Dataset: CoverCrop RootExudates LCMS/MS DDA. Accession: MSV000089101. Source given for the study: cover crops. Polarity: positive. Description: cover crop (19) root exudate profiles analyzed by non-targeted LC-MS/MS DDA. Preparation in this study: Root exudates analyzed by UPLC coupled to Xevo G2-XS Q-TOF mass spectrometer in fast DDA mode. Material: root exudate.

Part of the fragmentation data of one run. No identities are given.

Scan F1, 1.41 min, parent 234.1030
over 70%: 98.0955
30 to 70%: 98.1037; 101.0222
10 to 30%: 102.0542; 102.0736; 109.0022; 116.1092; 144.0707
up to 10%: 70.0645; 80.0475; 96.0574; 101.0668; 109.0594; 121.0899; 122.0293; 125.0826; 130.1301; 134.0596; 138.1246; 141.0552; 141.1036; 159.0660

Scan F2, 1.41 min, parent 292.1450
over 70%: 100.1124
30 to 70%: 83.0864; 131.0630
10 to 30%: 175.0694; 274.1673
up to 10%: 91.0639; 100.9179; 101.1153; 101.1250; 102.9478; 106.0687; 116.0704; 117.1222; 130.9333; 131.0745; 133.0788; 145.0771; 171.9467; 172.0771; 235.1007; 243.1554; 292.1426

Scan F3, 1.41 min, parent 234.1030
over 70%: 98.0981
30 to 70%: 101.0241
10 to 30%: 116.1053; 116.1114
up to 10%: 56.0530; 73.0304; 84.0488; 117.1139; 152.9925; 159.0703

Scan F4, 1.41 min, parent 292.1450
over 70%: 100.1133
10 to 30%: 83.0857; 98.0996; 101.1171; 131.0628; 132.0721; 182.0551
up to 10%: 91.0459; 93.0495; 95.0521; 97.0293; 116.0739; 121.0518; 132.0446; 133.0676; 141.0577; 147.0535; 196.1028; 232.0748; 247.0793; 275.1460; 275.1744

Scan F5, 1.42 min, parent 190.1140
over 70%: 128.1070
30 to 70%: 104.0731
10 to 30%: 104.0665; 128.1172
up to 10%: 84.0810; 86.0607; 115.1012

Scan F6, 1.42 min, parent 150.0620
over 70%: 108.0447; 109.0524
30 to 70%: 80.0482
10 to 30%: 81.0605; 103.0559; 107.0768; 108.0520; 120.0413; 120.0483; 122.0616; 134.0656
up to 10%: 53.0392; 68.9827; 77.0407; 78.0352; 79.0575; 80.9532; 104.0517; 105.0741; 117.0642; 131.0482; 134.0558

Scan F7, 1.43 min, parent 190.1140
over 70%: 128.1062
30 to 70%: 128.1136
10 to 30%: 104.0708
up to 10%: 98.1029; 104.0661; 129.1079; 129.1182; 163.0751

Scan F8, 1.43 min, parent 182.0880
over 70%: 122.0968
30 to 70%: 122.1051
10 to 30%: 91.0517; 108.0777; 108.0834; 110.0841; 123.0903; 136.0822
up to 10%: 83.0485; 95.0618; 99.9380; 107.0731; 108.0442; 112.0200; 117.0561; 119.0881; 120.0763; 123.1035; 134.1070; 137.0707; 137.0819; 137.0905

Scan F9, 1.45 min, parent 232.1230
over 70%: 214.1449
30 to 70%: 132.0657
10 to 30%: 85.0304; 114.0552; 214.1577
up to 10%: 83.0383; 87.0516; 93.0617; 94.0632; 107.0873; 113.0887; 115.0392; 126.0614; 131.0586; 134.0691; 144.0435; 146.0694; 197.1307; 213.9991; 215.1382; 215.1471; 216.1367

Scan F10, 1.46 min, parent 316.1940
over 70%: 100.1161; 112.0761
30 to 70%: 83.0839; 100.1092
10 to 30%: 70.0619; 83.0914; 85.0433; 101.1158; 115.0894; 153.0261; 157.0939; 157.1036; 175.1103
up to 10%: 82.9842; 133.9877; 158.0885; 169.1453; 182.0838; 185.1050; 194.1386; 200.0962; 201.0374

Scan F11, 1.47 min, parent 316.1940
over 70%: 100.1130; 112.0788
10 to 30%: 83.0939; 100.1243; 115.0840; 128.9767; 153.0279; 157.1022; 175.1136
up to 10%: 83.0826; 104.0521; 124.9877; 130.1066; 151.0162; 153.0185; 157.0937; 160.9592; 164.0731; 165.0344; 175.1030; 176.1045; 199.1150

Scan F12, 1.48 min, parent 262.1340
over 70%: 244.1545
10 to 30%: 96.0427; 144.0670; 245.1592; 245.1677
up to 10%: 69.0379; 84.0475; 97.0285; 97.0361; 98.0957; 100.1142; 114.0029; 115.0372; 127.0355; 130.0466; 162.0747; 162.0843; 163.0742; 174.1170; 174.1502; 226.1491

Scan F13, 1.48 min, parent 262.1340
over 70%: 244.1561
30 to 70%: 144.0710
10 to 30%: 144.0612; 162.0791; 245.1712
up to 10%: 80.0501; 83.0874; 84.0529; 96.0443; 96.0486; 97.0251; 112.1176; 127.0368; 127.0449; 130.0520; 145.0603; 145.0743; 174.1552; 175.0867; 203.1451; 226.1391; 245.1572

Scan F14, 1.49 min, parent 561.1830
over 70%: 561.1902
30 to 70%: 250.0801; 501.1655; 501.1823
10 to 30%: 182.1016; 186.0914; 204.0907; 230.0723; 240.8739; 249.9549; 286.1030; 321.0204; 357.0135; 405.9755; 428.1587; 447.8367; 471.1700; 472.1912; 473.4996; 489.0016; 501.1430; 544.1888

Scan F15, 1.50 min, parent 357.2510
over 70%: 114.0907
30 to 70%: 114.0984; 241.1644
10 to 30%: 83.0849; 100.1151; 186.9739; 213.1718; 224.1291; 241.1498; 300.0569
up to 10%: 85.0297; 132.9910; 152.0687; 187.1165; 208.1296; 210.0709; 213.1862; 258.1779; 261.0119; 293.1483; 309.1883; 339.1443

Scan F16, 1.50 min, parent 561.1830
over 70%: 561.1852
30 to 70%: 268.0926; 429.1600; 471.1796
10 to 30%: 100.1140; 208.0748; 238.0826; 253.0022; 340.1127; 358.1264; 368.0128; 370.0044; 387.8943; 428.1724; 458.1893; 472.1664; 501.1682; 502.1917; 515.1265; 518.1992; 544.1534
up to 10%: 219.0985

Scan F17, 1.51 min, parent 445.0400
over 70%: 253.0013
10 to 30%: 287.9458
up to 10%: 100.1132; 169.0638; 172.0208; 176.9629; 182.0695; 183.0933; 196.0234; 213.0900; 246.0607; 252.8773; 253.0484; 254.0039; 270.1113; 284.1421; 285.0388; 370.0200; 378.0448; 428.0835

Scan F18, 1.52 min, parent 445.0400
over 70%: 253.0042
10 to 30%: 152.0549; 303.1579; 352.1372
up to 10%: 99.0592; 100.1132; 127.0874; 150.9702; 152.9570; 168.9921; 177.1047; 186.0925; 198.1112; 213.0087; 223.9817; 249.9171; 277.9532; 298.0329; 329.0628; 343.0716; 352.0109; 354.0586

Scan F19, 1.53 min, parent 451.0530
over 70%: 259.0161
30 to 70%: 259.0064
10 to 30%: 100.1102; 154.9688; 186.0189; 219.0260; 232.9510; 237.0411; 329.0094
up to 10%: 110.0647; 143.0801; 182.0566; 182.9580; 198.0870; 250.1166; 252.0886; 254.9938; 293.1516; 300.1035; 423.1233; 424.0842; 434.9554

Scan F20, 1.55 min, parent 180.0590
over 70%: 135.0306
10 to 30%: 110.0359; 110.0434; 134.0951; 163.0569; 163.0893
up to 10%: 84.0851; 96.0464; 107.0727; 111.0371; 119.0345; 119.0792; 122.0385; 122.0522; 134.0542; 134.1094; 137.0479; 139.0823; 147.0628; 162.0784; 162.1039; 166.0694

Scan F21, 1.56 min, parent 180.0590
over 70%: 135.0335
30 to 70%: 110.0342; 135.0269; 136.0471
10 to 30%: 80.0535; 108.0900; 122.0587; 134.0619; 134.0914; 135.0902; 135.1043; 163.0672; 164.0782; 165.0711
up to 10%: 107.0323; 108.0432; 108.0718; 120.0866; 121.0378; 134.0247; 134.0975; 148.0355

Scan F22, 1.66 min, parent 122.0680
over 70%: 79.0551; 107.0740
30 to 70%: 77.0444; 106.0650; 120.0809
10 to 30%: 77.0378; 91.0542; 106.0738
up to 10%: 80.0576; 81.0548; 81.0670; 92.0509; 118.0575

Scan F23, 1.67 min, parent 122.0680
over 70%: 106.0661
30 to 70%: 77.0386; 79.0558; 107.0691; 107.0779; 120.0792
10 to 30%: 77.0456; 79.0633; 80.0577; 93.0628
up to 10%: 50.0136; 51.0254; 66.0467; 81.0707; 92.0495; 92.0556; 94.0601; 94.0643; 96.0591; 108.0669; 116.0467

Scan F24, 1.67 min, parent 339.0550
over 70%: 134.0563; 162.0612
30 to 70%: 162.0518
10 to 30%: 134.0677; 134.0813; 160.0407; 163.0579; 170.0012; 200.0433
up to 10%: 135.0807; 151.0940; 176.0744; 178.0565; 178.0829; 192.1042; 195.0796; 197.0935; 212.1129; 252.8288; 262.0342; 275.0675; 275.1141

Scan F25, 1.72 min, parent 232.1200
over 70%: 114.0531; 214.1411
30 to 70%: 132.0676
10 to 30%: 72.0441; 72.0501; 83.0870; 85.0232; 85.0296; 98.0965; 121.0477; 196.1331; 214.1516; 215.1496
up to 10%: 70.0622; 73.0276; 102.0584; 107.0599; 155.0032; 161.0173; 162.1055; 162.1243; 170.0815

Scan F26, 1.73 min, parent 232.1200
over 70%: 132.0643; 214.1428
30 to 70%: 72.0439; 114.0558; 132.0800
10 to 30%: 72.0508; 73.0265; 102.0630; 215.1464
up to 10%: 85.0220; 86.0601; 96.0404; 97.0677; 99.0445; 102.0500; 115.0486; 139.0282; 146.9590; 157.0848; 167.0272; 214.0168; 215.1609

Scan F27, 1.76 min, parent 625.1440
over 70%: 419.1162
10 to 30%: 249.0861; 255.0011; 257.0620; 287.0764; 309.0384; 310.2083; 367.1050; 370.1317; 393.0898; 420.1239; 437.1271; 493.1679; 569.2316; 608.2036
up to 10%: 305.0562; 364.0510; 365.0460; 387.1103; 412.0770

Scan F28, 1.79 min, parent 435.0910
over 70%: 303.0618; 303.0808
10 to 30%: 100.1138; 101.0668; 144.0634; 171.0217; 171.0297; 173.0609; 207.0137; 212.0096; 246.0464; 251.0291; 255.1055; 259.0076; 261.0320; 274.1487; 287.0775; 335.4082; 366.1080; 372.1736; 389.8997
up to 10%: 331.0822

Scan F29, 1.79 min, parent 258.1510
over 70%: 114.0925
10 to 30%: 96.0813; 111.0494
up to 10%: 70.0657; 79.0590; 84.9599; 86.0071; 86.0355; 95.0164; 100.0722; 112.1076; 112.1146; 113.1216; 124.9849; 131.1215; 137.9988; 155.9779; 159.0504; 170.9598; 178.1326; 179.1315; 206.1245

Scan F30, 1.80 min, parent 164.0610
over 70%: 120.0432; 122.0581
30 to 70%: 91.0546; 119.0370; 121.0538; 148.0639; 149.0708; 162.0771
10 to 30%: 58.0713; 93.0395; 94.0370; 94.0424; 109.0518; 116.0503; 117.0638; 120.0555; 123.0616; 123.0742; 136.1139; 137.0324; 146.0926; 149.0798
